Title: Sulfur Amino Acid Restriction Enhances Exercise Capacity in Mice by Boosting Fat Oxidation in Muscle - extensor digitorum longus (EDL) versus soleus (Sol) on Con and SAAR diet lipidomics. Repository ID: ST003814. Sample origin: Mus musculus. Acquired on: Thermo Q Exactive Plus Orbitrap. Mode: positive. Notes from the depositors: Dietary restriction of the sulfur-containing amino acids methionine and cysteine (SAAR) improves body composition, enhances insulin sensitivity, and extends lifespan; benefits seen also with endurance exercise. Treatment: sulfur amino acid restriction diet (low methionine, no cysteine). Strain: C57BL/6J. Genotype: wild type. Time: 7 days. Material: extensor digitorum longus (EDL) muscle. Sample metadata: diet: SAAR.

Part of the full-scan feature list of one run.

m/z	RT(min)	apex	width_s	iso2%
608.363	6.70	6.2e6	15	-
589.282	6.70	3.9e6	12	-
267.158	6.70	3.5e6	15	-
554.316	6.70	3.4e6	11	-
564.337	6.70	3.1e6	25	-
468.280	6.70	2.9e6	14	-
253.179	6.70	2.5e6	12	-
846.468	6.72	3.0e6	17	-
578.316	6.72	2.6e6	19	-
452.248	6.74	2.0e8	10	4
508.311	6.74	7.2e6	14	-
515.246	6.74	5.0e6	11	-
506.296	6.74	5.0e6	25	-
772.432	6.74	4.5e6	18	-
374.253	6.74	4.1e6	15	-
564.301	6.74	4.0e6	18	-
478.264	6.74	3.7e6	17	-
441.209	6.74	3.2e6	15	-
362.216	6.77	6.7e7	10	-
714.390	6.77	1.3e7	14	-
508.275	6.77	1.2e7	14	-
582.311	6.77	1.2e7	15	-
492.280	6.77	1.1e7	18	-
418.243	6.77	1.1e7	12	-
534.327	6.77	9.6e6	14	-
457.203	6.77	9.3e6	11	-
624.358	6.77	7.3e6	21	-
550.322	6.77	7.2e6	24	-
418.279	6.77	7.1e6	12	-
698.395	6.77	5.9e6	21	-
444.295	6.77	5.5e6	14	-
416.263	6.77	5.3e6	12	-
480.280	6.77	5.2e6	12	-
325.200	6.77	4.9e6	15	-
368.242	6.77	4.6e6	8	-
490.300	6.77	4.4e6	18	-
548.306	6.77	3.7e6	21	-
622.343	6.77	3.6e6	25	-
638.338	6.77	3.4e6	25	-
518.332	6.77	3.3e6	26	-
